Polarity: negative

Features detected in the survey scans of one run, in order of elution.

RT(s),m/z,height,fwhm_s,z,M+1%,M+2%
998,900.669,5.0e1,7,-,-,-
998,144.923,3.8e1,25,-,-,-
998,847.635,2.4e1,10,-,-,-
998,1120.812,1.8e1,6,-,-,-
998,178.843,1.8e1,8,-,-,-
998,874.670,6.5e1,8,-,-,-
999,727.509,3.6e1,7,-,-,-
999,614.452,2.6e1,2,-,-,-
999,1135.807,2.3e1,3,-,-,-
999,1006.739,1.7e1,5,-,-,-
999,1110.776,1.2e1,8,-,-,-
1000,845.618,5.2e1,4,-,-,-
1000,795.595,3.3e1,4,-,-,-
1000,221.841,2.9e1,4,-,-,-
1000,1009.764,2.5e1,3,-,-,-
1000,912.651,2.2e1,8,-,-,-
1000,682.535,2.1e1,4,-,-,-
1000,561.475,1.7e1,5,-,-,-
1000,860.689,1.5e1,5,-,-,-
1000,164.836,3.1e1,14,-,-,-
1000,482.323,2.8e1,4,-,-,-
1000,494.102,2.5e1,6,-,-,-
1000,951.657,2.2e1,6,-,-,-
1000,125.898,1.8e1,6,-,-,-
1001,132.868,5.6e1,30,-,-,-
1001,523.343,4.4e1,7,-,-,-
1001,932.683,3.8e1,6,-,-,-
1001,884.653,3.5e1,4,-,-,-
1001,1106.812,2.8e1,3,-,-,-
1001,395.259,2.4e1,6,-,-,-
1001,802.613,2.2e1,3,-,-,-
1001,712.498,5.2e1,2,-,-,-
1001,933.667,3.4e1,6,-,-,-
1001,1008.736,3.3e1,4,-,-,-
1001,1050.744,3.1e1,7,-,-,-
1001,293.173,2.9e1,3,-,-,-
1001,1020.724,2.5e1,4,-,-,-
1001,821.626,2.3e1,5,-,-,-
1001,264.167,2.0e1,5,-,-,-
1001,1149.826,1.9e1,6,-,-,-
1001,153.869,1.5e1,4,-,-,-
1002,914.673,3.5e1,6,-,-,-
1002,923.633,3.0e1,6,-,-,-
1002,135.893,1.8e1,10,-,-,-
1002,1066.795,4.2e1,4,-,-,-
1002,527.436,3.8e1,7,-,-,-
1002,134.862,3.7e1,5,-,-,-
1002,897.647,3.0e1,9,-,-,-
1002,1037.758,2.8e1,4,-,-,-
1002,136.862,2.2e1,7,-,-,-
1002,564.453,2.1e1,5,-,-,-
1003,1035.766,6.5e1,17,-,-,-
1003,466.337,6.3e1,15,-,-,-
1003,874.678,6.1e1,3,-,-,-
1003,899.665,5.7e1,5,-,-,-
1003,817.597,4.5e1,10,-,-,-
1003,1022.726,3.6e1,14,-,-,-
1003,438.349,2.1e1,3,-,-,-
1003,1067.783,1.6e1,3,-,-,-
1003,437.336,5.6e1,5,-,-,-
1003,925.688,5.3e1,8,-,-,-
1003,881.644,4.2e1,6,-,-,-
1003,713.193,2.4e1,5,-,-,-
1003,339.200,2.0e1,9,-,-,-
1003,1440.017,1.4e1,4,-,-,-
1004,883.664,5.3e1,16,-,-,-
1004,713.184,3.1e1,3,-,-,-
1004,890.671,2.9e1,5,-,-,-
1004,1179.860,2.7e1,10,-,-,-
1004,791.563,2.7e1,4,-,-,-
1004,860.633,2.6e1,6,-,-,-
1004,931.683,6.9e1,3,-,-,-
1004,481.333,6.8e1,7,1,49,-
1004,886.673,5.0e1,3,-,-,-
1004,1021.746,4.8e1,7,-,-,-
1004,510.339,4.1e1,6,-,-,-
1004,136.995,2.6e1,3,-,-,-
1004,643.448,2.5e1,4,-,-,-
1004,1120.800,2.2e1,6,-,-,-
1004,249.145,2.0e1,7,-,-,-
1005,872.668,5.3e1,5,-,-,-
1005,1019.743,4.4e1,6,-,-,-
1005,795.598,3.0e1,3,1,74,-
1005,937.686,2.8e1,7,-,-,-
1005,994.731,2.2e1,4,-,-,-
1005,423.325,6.7e1,3,-,-,-
1006,199.805,5.7e1,8,-,-,-
1006,992.735,4.5e1,10,-,-,-
1006,468.327,3.5e1,6,-,-,-
1006,1439.004,2.7e1,4,-,-,-
1006,745.613,2.0e1,6,-,-,-
1006,919.672,5.7e1,7,-,-,-
1006,609.452,2.5e1,6,-,-,-
1007,701.512,2.8e1,4,-,-,-
1007,1170.799,1.9e1,4,-,-,-
1007,950.696,1.6e1,5,-,-,-
1007,904.675,6.8e1,10,-,-,-
1007,789.559,6.6e1,9,1,55,-
1007,711.505,5.9e1,10,-,-,-
1007,845.615,5.1e1,7,-,-,-
